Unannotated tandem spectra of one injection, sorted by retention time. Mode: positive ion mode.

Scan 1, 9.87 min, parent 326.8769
"m/z","Relative intensity"
"158.9643","100"
"90.9756","94"
"261.8961","89"
"233.9060","43"
"227.8616","36"
"199.1693","35"
"264.8876","35"
"218.8860","32"
"181.0523","31"
"215.8892","30"
"282.9051","28"
"279.9137","25"
"284.3046","25"
"290.1366","24"

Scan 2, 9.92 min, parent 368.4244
"m/z","Relative intensity"
"368.4244","100"
"184.8926","32"
"351.2213","25"
"300.8704","19"
"133.0871","18"
"106.9596","16"
"320.8789","15"
"252.8709","13"
"158.9637","12"
"302.8253","12"
"322.8012","9"
"324.8009","9"
"303.9160","8"
"338.1598","5"

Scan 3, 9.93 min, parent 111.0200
"m/z","Relative intensity"
"109.0215","100"
"91.0089","65"
"97.0106","59"
"100.0137","53"
"101.9475","49"
"108.9280","8"

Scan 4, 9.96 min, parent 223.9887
"m/z","Relative intensity"
"200.9736","100"
"184.9853","49"
"143.9593","44"
"161.9691","37"
"182.9609","37"
"114.9566","33"
"153.9581","24"
"201.9717","22"
"177.9563","21"
"179.9814","18"
"154.9660","16"
"141.9624","15"
"161.9276","15"
"120.9862","15"

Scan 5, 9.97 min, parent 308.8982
"m/z","Relative intensity"
"308.9015","100"
"230.8906","50"
"262.8876","45"
"283.8976","44"
"258.8650","43"
"254.8985","40"
"281.9498","38"
"161.0661","37"
"263.8857","36"
"284.8840","35"
"220.8996","33"
"306.3817","33"
"291.8947","32"
"236.8795","31"

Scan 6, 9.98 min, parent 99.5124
"m/z","Relative intensity"
"97.0093","100"
"87.0036","40"
"98.0088","40"
"88.0036","37"
"88.0227","34"
"97.0284","31"
"96.0075","21"
"89.0022","15"
"74.9362","13"
"79.9940","8"
"79.0169","8"
"78.9802","7"
"78.9988","7"
"86.9417","7"

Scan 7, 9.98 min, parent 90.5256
"m/z","Relative intensity"
"88.0228","100"
"79.0179","35"
"87.0035","16"
"78.8707","10"
"79.0014","7"
"87.9455","6"

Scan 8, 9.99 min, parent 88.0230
"m/z","Relative intensity"
"79.0014","100"
"88.0213","88"
"86.0118","82"
"74.9379","71"

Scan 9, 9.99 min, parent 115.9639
"m/z","Relative intensity"
"115.9644","100"
"104.0072","31"
"105.9422","21"
"92.9996","19"
"97.8622","16"
"101.1141","7"
"74.9327","4"

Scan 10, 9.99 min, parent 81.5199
"m/z","Relative intensity"
"79.0161","100"

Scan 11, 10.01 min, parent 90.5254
"m/z","Relative intensity"
"88.0236","100"
"87.0039","46"
"79.0164","31"
"77.9982","10"
"88.0033","10"
"85.8716","6"
"89.0208","4"

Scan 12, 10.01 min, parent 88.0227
"m/z","Relative intensity"
"79.0155","100"
"86.0057","71"
"77.0033","50"
"77.9991","46"
"74.9378","40"
"88.0228","35"

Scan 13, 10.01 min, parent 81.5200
"m/z","Relative intensity"
"79.0177","100"
"79.5189","80"
"78.8971","49"

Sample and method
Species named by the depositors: Homo sapiens
Mass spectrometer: maXis
Study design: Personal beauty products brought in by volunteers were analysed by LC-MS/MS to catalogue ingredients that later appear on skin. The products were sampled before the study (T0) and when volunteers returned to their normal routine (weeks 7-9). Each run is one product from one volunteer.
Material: personal beauty product
Method: UPLC-Q-TOF maXis positive mode
Dataset: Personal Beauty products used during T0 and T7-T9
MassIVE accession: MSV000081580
